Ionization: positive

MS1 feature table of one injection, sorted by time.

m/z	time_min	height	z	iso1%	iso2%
237.910	10.72	5.3e3	-	-	-
168.024	10.72	4.0e3	-	-	-
237.907	10.73	5.9e3	-	-	-
176.557	10.73	3.8e3	-	-	-
154.004	10.73	4.6e3	-	-	-
226.952	10.74	4.1e3	-	-	-
259.895	10.74	3.1e3	-	-	-
168.022	10.75	4.0e3	-	-	-
56.968	10.77	3.9e3	-	-	-
218.151	10.78	5.3e3	-	-	-
226.955	10.78	3.0e3	-	-	-
279.910	10.79	3.2e3	-	-	-
363.895	10.79	3.0e3	-	-	-
266.878	10.79	3.2e3	-	-	-
302.927	10.80	7.0e3	-	-	-
261.898	10.80	5.4e3	-	-	-
218.974	10.81	1.2e4	-	-	-
248.900	10.81	5.4e3	-	-	-
322.868	10.83	3.1e3	-	-	-
156.965	10.83	2.9e3	-	-	-
98.512	10.84	6.9e3	-	-	-
115.978	10.84	5.6e3	-	-	-
202.995	10.84	3.6e3	-	-	-
248.904	10.84	5.5e3	-	-	-
279.096	10.86	6.6e3	-	-	-
199.974	10.86	4.2e3	-	-	-
276.895	10.86	9.3e3	-	-	-
152.996	10.87	3.6e3	-	-	-
318.898	10.88	9.0e3	-	-	-
157.468	10.88	2.9e3	-	-	-
258.887	10.88	1.1e4	-	-	-
323.877	10.88	5.6e3	-	-	-
248.900	10.89	5.9e3	-	-	-
277.867	10.89	4.3e3	-	-	-
252.971	10.89	3.7e3	-	-	-
175.535	10.89	3.7e3	-	-	-
158.482	10.89	3.0e3	-	-	-
295.884	10.90	3.5e3	-	-	-
210.936	10.90	3.1e3	-	-	-
297.868	10.90	3.0e3	-	-	-
259.895	10.91	8.4e3	-	-	-
129.953	10.91	6.8e3	-	-	-
307.905	10.91	5.5e3	-	-	-
166.470	10.91	4.3e3	-	-	-
199.976	10.91	4.0e3	-	-	-
334.871	10.91	6.3e3	-	-	-
232.927	10.91	4.2e3	-	-	-
276.899	10.92	8.8e3	-	-	-
336.908	10.92	3.9e3	-	-	-
252.968	10.92	3.4e3	-	-	-
276.895	10.92	8.9e3	-	-	-
111.972	10.93	1.3e4	-	-	-
155.990	10.93	5.3e3	-	-	-
275.885	10.93	3.2e3	-	-	-
252.971	10.93	3.5e3	-	-	-
72.937	10.94	4.3e3	-	-	-
234.946	10.95	7.3e3	-	-	-
279.092	10.95	6.6e3	-	-	-
114.966	10.96	1.2e4	-	-	-
202.999	10.96	3.4e3	-	-	-
259.895	10.97	9.3e3	-	-	-
277.867	10.97	4.5e3	-	-	-
246.861	10.97	3.9e3	-	-	-
142.972	10.97	1.3e4	-	-	-
145.956	10.99	5.3e3	-	-	-
157.464	10.99	3.5e3	-	-	-
88.951	11.00	1.8e4	-	-	-
198.940	11.00	1.6e4	-	-	-
88.021	11.00	1.1e4	-	-	-
131.085	11.00	1.1e4	-	-	-
77.038	11.00	9.5e3	-	-	-
350.836	11.00	9.1e3	-	-	-
100.111	11.00	8.3e3	-	-	-
280.095	11.00	6.7e3	-	-	-
287.889	11.01	2.2e4	-	-	-
200.995	11.01	1.1e4	-	-	-
202.996	11.01	3.3e3	-	-	-
155.975	11.02	4.5e3	-	-	-
111.972	11.02	1.1e4	-	-	-
260.925	11.02	4.9e3	-	-	-
295.880	11.02	4.2e3	-	-	-
193.927	11.03	3.5e3	-	-	-
248.900	11.04	5.1e3	-	-	-
272.929	11.04	3.1e3	-	-	-
305.900	11.06	5.0e3	-	-	-
202.999	11.06	3.1e3	-	-	-
142.965	11.07	1.2e4	-	-	-
142.081	11.07	9.2e3	-	-	-
260.922	11.07	4.7e3	-	-	-
231.904	11.07	3.5e3	-	-	-
279.907	11.08	3.7e3	-	-	-
232.930	11.08	3.6e3	-	-	-
234.946	11.09	5.7e3	-	-	-
186.955	11.09	3.0e3	-	-	-
218.977	11.10	6.5e3	-	-	-
155.977	11.10	5.2e3	-	-	-
231.901	11.12	3.5e3	-	-	-
279.092	11.13	5.6e3	-	-	-
142.970	11.15	1.2e4	-	-	-
355.038	11.16	4.3e3	-	-	-
234.949	11.16	4.0e3	-	-	-
155.977	11.20	4.7e3	-	-	-
231.904	11.20	3.8e3	-	-	-
260.925	11.21	4.4e3	-	-	-
220.166	11.22	3.1e3	-	-	-
155.973	11.22	4.3e3	-	-	-
257.975	11.23	3.3e3	-	-	-
220.169	11.24	3.0e3	-	-	-
237.074	11.25	3.2e3	-	-	-
261.898	11.26	4.2e3	-	-	-
231.907	11.26	3.7e3	-	-	-
260.925	11.27	4.0e3	-	-	-
279.910	11.27	3.7e3	-	-	-
216.086	11.27	3.0e3	-	-	-
259.895	11.27	4.5e3	-	-	-
279.092	11.29	5.3e3	1	21	-
257.975	11.29	3.4e3	-	-	-
279.907	11.30	3.5e3	-	-	-
355.043	11.31	4.0e3	-	-	-
218.974	11.31	4.7e3	-	-	-
325.915	11.32	3.6e3	-	-	-
272.929	11.32	3.1e3	-	-	-
279.096	11.33	5.3e3	-	-	-
261.898	11.33	4.2e3	-	-	-
248.900	11.35	3.6e3	-	-	-
279.092	11.35	5.3e3	-	-	-
231.907	11.37	3.5e3	-	-	-
255.942	11.38	8.8e3	-	-	-
234.946	11.39	3.1e3	-	-	-
266.878	11.39	3.0e3	-	-	-
187.056	11.40	3.7e3	-	-	-
145.000	11.42	3.0e3	-	-	-
257.975	11.43	4.6e3	-	-	-
247.894	11.44	3.1e3	-	-	-
260.925	11.48	3.4e3	-	-	-
258.887	11.48	3.2e3	-	-	-
279.907	11.49	4.2e3	-	-	-
77.038	11.50	1.9e4	-	-	-
100.111	11.50	1.1e4	-	-	-
88.021	11.50	1.1e4	-	-	-
299.044	11.50	1.0e4	-	-	-
231.905	11.50	7.9e3	-	-	-
280.096	11.50	6.6e3	-	-	-
317.054	11.50	3.7e3	-	-	-
129.069	11.50	3.2e3	-	-	-
255.942	11.51	8.6e3	-	-	-
218.974	11.51	4.3e3	-	-	-
216.086	11.51	3.5e3	-	-	-
261.898	11.51	3.6e3	-	-	-
260.922	11.51	3.6e3	-	-	-
272.933	11.51	3.5e3	-	-	-
239.966	11.51	3.1e3	-	-	-
279.092	11.52	4.8e3	-	-	-
145.005	11.53	3.0e3	-	-	-
279.096	11.53	4.9e3	-	-	-
257.975	11.55	4.6e3	-	-	-
255.010	11.55	2.9e3	-	-	-
220.023	11.55	4.2e3	-	-	-
279.907	11.55	3.9e3	-	-	-
357.076	11.56	3.2e3	-	-	-
137.987	11.56	3.9e3	-	-	-
279.910	11.58	3.8e3	-	-	-
257.979	11.59	4.7e3	-	-	-
219.899	11.59	4.3e3	-	-	-
126.993	11.61	3.7e3	-	-	-
218.974	11.63	3.8e3	-	-	-
279.092	11.63	5.2e3	-	-	-
231.904	11.63	4.3e3	-	-	-
247.891	11.64	3.1e3	-	-	-
279.907	11.65	3.6e3	-	-	-
216.086	11.67	3.1e3	-	-	-
260.925	11.67	3.3e3	-	-	-
272.936	11.68	3.9e3	-	-	-
126.992	11.68	3.5e3	-	-	-
279.092	11.70	5.1e3	1	22	-
357.080	11.70	3.1e3	1	26	-
272.933	11.71	3.8e3	-	-	-
220.023	11.71	4.5e3	-	-	-
145.000	11.73	3.6e3	-	-	-
216.086	11.74	3.1e3	-	-	-
219.896	11.76	3.4e3	-	-	-
255.010	11.76	3.0e3	-	-	-
272.936	11.76	3.4e3	-	-	-
279.096	11.77	4.6e3	-	-	-
279.910	11.77	3.6e3	-	-	-
218.977	11.79	3.8e3	-	-	-
247.891	11.79	3.0e3	-	-	-
220.169	11.81	3.7e3	-	-	-
220.023	11.83	4.8e3	-	-	-
255.942	11.84	7.7e3	-	-	-
257.975	11.84	5.6e3	-	-	-
279.910	11.85	3.7e3	-	-	-
218.977	11.86	3.3e3	-	-	-
279.096	11.87	5.3e3	1	19	-
272.933	11.88	3.9e3	-	-	-
137.970	11.88	3.4e3	-	-	-
255.010	11.88	3.3e3	-	-	-
231.907	11.89	5.0e3	-	-	-
236.939	11.89	5.5e3	-	-	-
279.907	11.89	3.6e3	-	-	-
357.080	11.89	3.0e3	-	-	-
137.986	11.92	3.0e3	-	-	-
219.899	11.92	2.9e3	-	-	-
257.975	11.94	5.9e3	-	-	-
241.976	11.96	3.0e3	-	-	-
